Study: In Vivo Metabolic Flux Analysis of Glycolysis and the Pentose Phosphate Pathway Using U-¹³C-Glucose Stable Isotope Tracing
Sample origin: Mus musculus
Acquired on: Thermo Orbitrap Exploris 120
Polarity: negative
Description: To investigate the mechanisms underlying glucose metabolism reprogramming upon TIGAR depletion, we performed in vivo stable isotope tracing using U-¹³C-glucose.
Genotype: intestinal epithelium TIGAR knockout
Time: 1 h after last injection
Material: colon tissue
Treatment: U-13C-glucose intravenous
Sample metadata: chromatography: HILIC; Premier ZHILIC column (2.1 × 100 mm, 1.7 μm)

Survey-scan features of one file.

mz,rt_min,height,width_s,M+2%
192.0655,2.61,3.3e5,1,-
247.0136,2.61,2.4e5,9,-
262.0504,2.61,2.1e5,5,-
249.0787,2.61,3.0e5,2,-
130.0510,2.61,2.8e5,2,-
120.0316,2.61,2.5e5,11,-
103.0401,2.61,1.3e6,3,-
204.0356,2.61,5.1e5,4,-
201.0576,2.61,4.3e5,3,-
291.0572,2.62,1.1e6,4,-
261.0466,2.62,9.4e5,5,-
264.0568,2.62,4.5e5,6,-
295.0708,2.62,2.7e5,3,-
115.0207,2.62,7.9e5,4,11
293.0334,2.62,6.2e5,2,-
192.0656,2.62,5.6e5,2,-
296.0436,2.62,5.4e5,2,-
227.0325,2.62,5.2e5,2,-
292.0611,2.62,4.2e5,3,-
243.9681,2.62,3.7e5,4,-
222.0119,2.62,3.4e5,2,-
174.0250,2.62,3.3e5,3,-
297.0774,2.62,3.3e5,3,-
277.0242,2.62,2.9e5,4,-
270.9755,2.62,2.8e5,4,-
88.0121,2.62,2.7e5,2,-
100.9336,2.62,2.7e5,2,-
174.0020,2.62,2.6e5,6,-
296.0740,2.62,2.4e5,3,-
202.0788,2.63,1.8e6,3,-
87.0088,2.63,1.5e6,3,-
71.0139,2.63,1.4e6,3,-
203.0866,2.63,1.2e6,3,-
293.0642,2.63,3.8e5,3,-
74.0239,2.63,3.8e5,3,-
118.0309,2.63,2.3e5,3,-
246.9782,2.63,2.2e5,5,-
201.0380,2.63,1.4e6,4,17
294.0674,2.63,1.2e6,3,-
201.0710,2.63,4.6e5,3,-
217.0120,2.63,3.6e5,3,-
204.0481,2.64,7.8e5,4,-
130.0874,2.64,5.9e5,7,-
175.0248,2.65,1.1e6,2,-
173.9626,2.65,2.5e5,4,-
174.0249,2.65,3.5e5,1,-
142.9986,2.65,7.1e5,3,-
191.0197,2.65,6.0e5,4,-
293.1757,2.65,3.1e5,4,-
698.3717,2.65,2.3e5,2,-
252.0184,2.65,2.1e5,4,-
171.0149,2.66,1.2e6,5,66
99.0088,2.66,4.6e5,7,-
80.9168,2.66,4.2e5,3,-
78.9189,2.66,3.9e5,3,-
115.0037,2.66,3.2e5,3,-
85.0295,2.66,2.8e5,5,-
171.0275,2.66,2.2e5,8,-
112.0517,2.67,4.2e5,10,-
208.9859,2.67,2.5e5,5,-
171.0149,2.68,1.2e6,1,-
247.0459,2.68,2.6e5,2,-
231.0361,2.68,4.6e5,6,8
223.0395,2.69,5.8e5,2,-
171.9469,2.69,4.0e5,5,-
174.0250,2.69,3.6e5,3,-
256.0594,2.69,3.0e5,5,-
187.0420,2.69,1.2e6,2,-
222.0983,2.69,1.1e6,2,-
258.0750,2.69,8.5e5,2,36
85.0043,2.69,5.1e5,15,-
146.9659,2.70,4.1e5,1,-
217.0030,2.70,1.1e6,5,-
130.0874,2.70,3.7e5,1,-
170.8332,2.70,2.9e5,1,-
313.0267,2.71,2.5e5,8,-
146.9660,2.72,6.8e5,2,-
171.9470,2.72,2.3e5,2,-
168.8363,2.73,3.5e5,12,-
429.1363,2.73,8.9e5,3,6
158.9391,2.73,4.8e5,6,-
165.8374,2.73,2.8e5,7,-
402.1173,2.74,4.8e5,3,-
91.0311,2.74,8.7e5,2,-
170.8333,2.74,5.4e5,2,-
112.0517,2.75,3.2e5,2,-
172.8302,2.75,2.9e5,12,-
103.0401,2.75,1.1e6,2,-
73.0295,2.75,9.3e5,3,-
112.0517,2.76,3.3e5,2,-
91.0311,2.78,6.7e5,5,-
134.0473,2.78,2.2e5,56,-
134.8949,2.79,6.7e5,2,-
194.9059,2.79,5.7e5,6,-
170.8333,2.79,5.3e5,3,-
130.0874,2.79,3.1e5,2,-
163.8403,2.79,2.7e5,5,-
359.0147,2.79,2.6e5,11,-
146.9660,2.79,9.0e5,3,-
170.8333,2.80,5.2e5,2,-
379.0039,2.80,4.2e5,6,-
158.9391,2.80,4.2e5,3,-
142.9986,2.80,3.0e5,4,-
343.0371,2.81,6.6e5,12,27
116.0717,2.81,1.4e6,1,-
85.0043,2.82,5.8e5,6,-
202.0263,2.82,1.0e6,22,-
134.8948,2.82,7.7e5,2,-
203.0231,2.83,1.2e6,16,-
112.0517,2.83,3.5e5,5,-
92.0345,2.84,1.8e6,2,-
91.0311,2.84,4.9e5,4,-
136.8917,2.84,3.4e5,9,-
258.0834,2.84,1.7e6,4,3
130.0874,2.84,3.2e5,6,-
400.0950,2.84,3.0e5,4,25
91.0311,2.84,4.8e5,1,-
170.8333,2.84,3.8e5,2,-
129.0194,2.84,3.4e5,4,-
315.1413,2.84,3.2e5,3,26
142.9986,2.84,2.9e5,3,-
340.0864,2.84,2.9e5,5,-
243.0180,2.85,9.5e5,4,-
244.9426,2.85,2.3e5,4,-
300.0395,2.85,9.5e5,3,-
198.0748,2.85,2.8e5,4,-
260.0809,2.85,2.5e5,4,-
92.0345,2.86,1.6e6,6,-
158.9391,2.86,4.5e5,2,-
171.0149,2.86,2.4e5,1,-
90.0278,2.87,5.7e5,4,-
112.0517,2.89,3.5e5,1,-
146.9660,2.89,8.8e5,8,-
136.8917,2.89,3.3e5,4,-
256.0594,2.91,4.3e5,3,33
103.0401,2.91,2.7e5,4,-
189.0404,2.92,2.7e5,1,-
154.9474,2.92,2.3e5,17,-
328.0454,2.93,6.1e5,3,-
162.0561,2.93,3.5e5,2,-
206.0459,2.93,9.8e5,2,-
194.9059,2.95,5.9e5,10,-
174.0170,2.95,2.8e5,1,-
116.9286,2.95,1.5e6,26,-
170.8332,2.95,4.4e5,1,-
158.9391,2.95,4.4e5,6,-
142.9986,2.95,3.1e5,6,-
119.9470,2.95,2.9e5,8,-
130.0874,2.96,2.7e5,2,-
203.0231,2.96,1.1e6,16,-
129.0194,2.97,1.5e6,3,-
296.0082,2.97,1.1e6,3,4
146.9661,2.97,7.0e5,1,-
85.0043,2.97,4.5e5,5,-
174.0170,2.97,3.7e5,2,-
112.0517,2.97,3.5e5,2,-
91.0311,2.97,3.1e5,3,-
168.8363,2.97,3.0e5,3,-
314.0188,2.97,2.2e5,3,-
217.0031,2.98,1.2e6,30,-
92.0345,2.98,1.1e6,6,-
99.0088,2.98,2.9e5,9,-
350.1093,2.98,1.5e6,4,-
87.0088,2.98,4.8e5,4,-
90.0278,2.98,4.4e5,2,-
130.0874,2.99,2.8e5,6,-
136.8917,3.00,3.5e5,5,-
142.9986,3.01,3.8e5,14,-
242.9270,3.01,2.5e5,4,62
90.0278,3.01,4.4e5,4,-
256.0677,3.02,1.5e6,3,14
311.1100,3.02,2.9e5,2,15
338.0709,3.02,2.7e5,4,19
232.0233,3.02,2.1e5,3,46
85.0043,3.02,4.3e5,4,-
196.0591,3.03,2.6e5,3,-
165.0339,3.04,5.9e5,3,6
189.0405,3.06,1.9e6,4,1
85.0043,3.07,5.0e5,2,-
262.0697,3.08,3.3e5,4,-
163.0401,3.08,3.2e5,3,-
130.0874,3.08,2.4e5,7,-
116.0354,3.08,2.2e5,3,-
344.0602,3.08,3.4e5,4,-
74.0248,3.08,3.2e5,3,-
202.0485,3.08,2.9e5,4,-
322.0784,3.09,6.0e5,4,-
218.0225,3.09,2.4e5,4,-
158.9391,3.10,5.0e5,7,-
90.0278,3.10,3.8e5,1,-
91.0311,3.10,2.2e5,2,-
85.0043,3.11,4.9e5,2,-
112.0517,3.11,3.3e5,2,-
90.0278,3.12,3.4e5,2,-
158.9391,3.12,4.8e5,6,-
146.9660,3.13,1.0e6,6,-
92.0345,3.13,7.9e5,1,-
141.0170,3.14,1.2e6,25,-
116.9725,3.14,2.3e5,3,-
202.0289,3.14,4.1e5,11,-
112.0517,3.14,3.2e5,2,-
116.9286,3.15,1.4e6,4,-
283.0286,3.15,4.8e5,8,-
119.9472,3.16,3.3e5,2,-
360.0715,3.17,7.3e5,3,-
143.9915,3.17,2.2e5,6,-
141.0170,3.17,1.3e6,4,-
85.0043,3.18,4.3e5,4,-
119.9470,3.19,4.5e5,2,-
90.0277,3.19,3.0e5,1,-
181.0718,3.19,3.4e5,2,-
116.9725,3.19,2.6e5,2,-
92.9280,3.20,4.8e5,1,-
176.9811,3.20,3.7e5,4,38
119.9470,3.21,7.0e5,1,-
219.8454,3.21,3.4e5,1,-
144.8664,3.21,4.5e5,3,-
146.8635,3.21,2.8e5,2,-
177.9032,3.21,2.5e5,2,-
128.0353,3.21,2.0e6,2,-
173.0091,3.21,1.3e6,1,-
94.9250,3.21,1.1e6,1,-
156.9117,3.21,4.8e5,2,-
191.8588,3.21,3.8e5,1,-
143.8685,3.21,3.2e5,2,-
197.8079,3.22,1.3e6,3,-
170.8333,3.22,1.2e6,3,-
186.9246,3.22,1.1e6,2,-
153.8686,3.22,1.0e6,3,-
195.8108,3.22,1.0e6,3,-
199.8050,3.22,7.0e5,2,-
172.8302,3.22,5.5e5,3,42
172.8320,3.22,2.8e5,2,-
179.9555,3.22,2.6e5,3,-
206.9745,3.22,2.4e5,1,-
210.9463,3.22,2.2e5,2,-
215.0327,3.22,1.4e6,1,-
132.9002,3.22,1.3e6,3,-
92.0345,3.22,8.7e5,7,-
234.8024,3.22,4.6e5,1,-
217.0298,3.22,4.5e5,4,-
216.0361,3.22,4.5e5,4,-
268.8009,3.22,4.0e5,2,-
275.9960,3.22,3.5e5,1,-
221.9580,3.22,3.5e5,2,-
223.0499,3.22,2.8e5,4,-
248.9770,3.22,2.7e5,2,-
228.8036,3.22,2.6e5,1,-
223.9552,3.22,2.5e5,2,-
230.8010,3.22,2.4e5,1,-
233.7998,3.22,2.3e5,2,-
258.8369,3.22,2.2e5,1,-
232.8018,3.22,2.2e5,1,-
173.0091,3.23,1.6e6,3,-
116.9285,3.23,1.1e6,2,-
200.8062,3.23,1.0e6,2,-
198.8091,3.23,7.8e5,2,-
152.9366,3.23,7.8e5,4,77
202.8033,3.23,4.7e5,2,-
284.7749,3.23,3.2e5,2,-
152.8837,3.23,2.9e5,2,-
270.7979,3.23,2.8e5,2,-
224.8119,3.23,2.3e5,1,-
150.8867,3.23,2.2e5,4,-
177.8600,3.23,8.7e5,10,-
178.8588,3.23,8.6e5,10,-
142.9986,3.23,7.4e5,3,-
174.8609,3.23,7.3e5,10,-
179.8601,3.23,5.0e5,5,-
219.0896,3.23,4.5e5,1,-
257.8192,3.23,3.3e5,2,-
218.0428,3.23,3.3e5,4,-
255.8221,3.23,3.1e5,1,-
210.8423,3.23,3.1e5,2,-
177.9031,3.23,3.0e5,2,-
180.8559,3.23,2.9e5,10,-
110.8990,3.23,2.8e5,10,-
208.8452,3.23,2.6e5,2,-
221.8424,3.23,2.5e5,3,-
266.8040,3.23,2.3e5,3,-
120.0316,3.23,2.2e5,24,-
202.0788,3.24,1.3e6,4,-
220.0930,3.24,9.3e5,3,17
203.0866,3.24,7.4e5,4,-
176.8593,3.24,4.3e5,4,-
195.9059,3.24,3.3e5,3,-
91.0311,3.24,2.2e5,2,-
160.8420,3.24,8.8e5,2,-
218.0863,3.24,7.5e5,2,-
221.0529,3.24,7.3e5,4,-
191.0197,3.24,7.1e5,8,-
87.0087,3.24,2.7e5,2,-
138.8901,3.24,2.3e5,4,-
135.8948,3.25,1.9e6,6,-
215.0328,3.25,1.2e6,9,-
142.9986,3.25,9.2e5,2,-
219.0897,3.25,4.9e5,1,-
148.8638,3.25,3.2e5,9,-
345.1779,3.25,4.9e5,3,-
167.0210,3.25,4.6e5,3,-
201.0709,3.25,3.4e5,4,-
199.0724,3.25,2.4e5,2,-
285.0455,3.26,3.5e5,2,-
455.0847,3.26,2.9e5,4,-
404.1328,3.26,2.3e5,2,-
217.0484,3.26,1.1e6,3,36
350.1092,3.26,8.6e5,9,-
160.8425,3.26,6.0e5,1,-
181.0718,3.26,4.4e5,2,-
359.1249,3.27,3.4e5,4,-
394.9903,3.27,1.2e6,3,46
142.9729,3.27,3.2e5,2,-
110.9261,3.27,2.2e5,5,-
198.9548,3.28,1.1e6,1,-
836.0093,3.28,2.1e5,6,-
197.9579,3.29,3.2e5,4,-
91.0311,3.29,2.9e5,2,-
80.9652,3.29,1.8e6,4,-
195.9761,3.29,3.1e5,7,-
154.9474,3.30,3.4e5,8,-
140.9759,3.30,3.3e5,7,-
172.9580,3.30,2.2e5,9,-
70.9461,3.31,3.0e5,8,-
99.9258,3.31,4.2e5,6,-
91.0311,3.31,2.9e5,2,-
278.9284,3.31,2.6e5,8,-
74.0247,3.31,2.3e5,2,-
198.9543,3.31,1.3e6,2,-
92.0345,3.31,1.1e6,4,-
162.8394,3.31,7.1e5,4,-
257.9248,3.31,3.2e5,8,-
319.0802,3.31,3.1e5,3,-
838.0061,3.32,2.7e5,4,-
216.9649,3.32,2.7e5,7,-
94.9251,3.33,1.8e6,5,-
142.9729,3.33,3.2e5,5,-
146.0459,3.33,1.2e6,3,-
132.9002,3.33,6.9e5,4,-
116.0354,3.33,5.5e5,3,-
90.0278,3.33,5.1e5,17,-
198.9548,3.34,1.2e6,2,-
92.0345,3.34,1.2e6,2,-
258.9210,3.34,1.0e6,8,-
173.0091,3.34,9.3e5,2,-
158.9391,3.34,6.7e5,8,-
277.9313,3.34,4.4e5,8,-
78.9590,3.34,2.8e5,8,-
162.8393,3.34,5.7e5,1,-
302.0552,3.34,4.3e5,4,-
74.0248,3.34,4.0e5,4,-
129.8930,3.35,9.5e5,1,-
96.9696,3.35,4.0e5,8,-
330.9189,3.35,3.2e5,7,-
276.0573,3.35,2.9e5,9,-
72.9431,3.35,2.1e5,8,-
275.9353,3.35,7.9e5,7,-
312.9083,3.35,7.8e5,8,50
144.8697,3.35,7.2e5,10,-
149.0456,3.35,6.4e5,8,-
134.8976,3.35,2.3e5,2,-
135.8948,3.36,1.7e6,3,-
239.0773,3.36,1.3e6,9,-
146.8668,3.36,7.8e5,10,-
404.1143,3.36,5.2e5,2,-
87.0087,3.36,3.7e5,7,-
300.9680,3.36,3.2e5,4,-
297.0455,3.36,2.9e5,3,-
403.1207,3.36,2.5e5,3,-
92.0345,3.36,1.1e6,2,-
306.0766,3.36,7.3e5,4,-
162.8394,3.36,5.1e5,2,-
176.8593,3.36,3.1e5,6,-
101.0244,3.36,2.8e5,10,-
241.0013,3.36,2.8e5,8,-
343.0510,3.36,2.7e5,2,-
154.9157,3.36,2.2e5,3,-
145.0143,3.36,2.1e5,7,-
85.0295,3.37,3.5e5,5,-
336.8984,3.37,3.4e5,3,-
402.1172,3.37,1.4e6,3,-
232.9247,3.37,1.2e6,9,-
209.9490,3.37,1.2e6,1,-
180.8595,3.37,1.1e6,10,-
200.8062,3.37,7.7e5,3,-
277.0510,3.37,7.6e5,9,-
169.8315,3.37,7.0e5,3,-
96.9221,3.37,5.6e5,4,-
208.9346,3.37,5.3e5,4,-
202.8033,3.37,4.7e5,2,-
170.8295,3.37,4.7e5,2,-
195.9059,3.37,4.4e5,2,-
108.9020,3.37,4.3e5,10,-
300.0395,3.37,4.0e5,6,-
272.8832,3.37,3.5e5,2,-
173.0567,3.37,3.3e5,2,-
210.9316,3.37,3.0e5,4,-
152.8837,3.37,2.6e5,2,-
196.0285,3.37,2.6e5,2,-
244.0937,3.37,2.3e5,2,-
238.9128,3.37,2.2e5,2,-
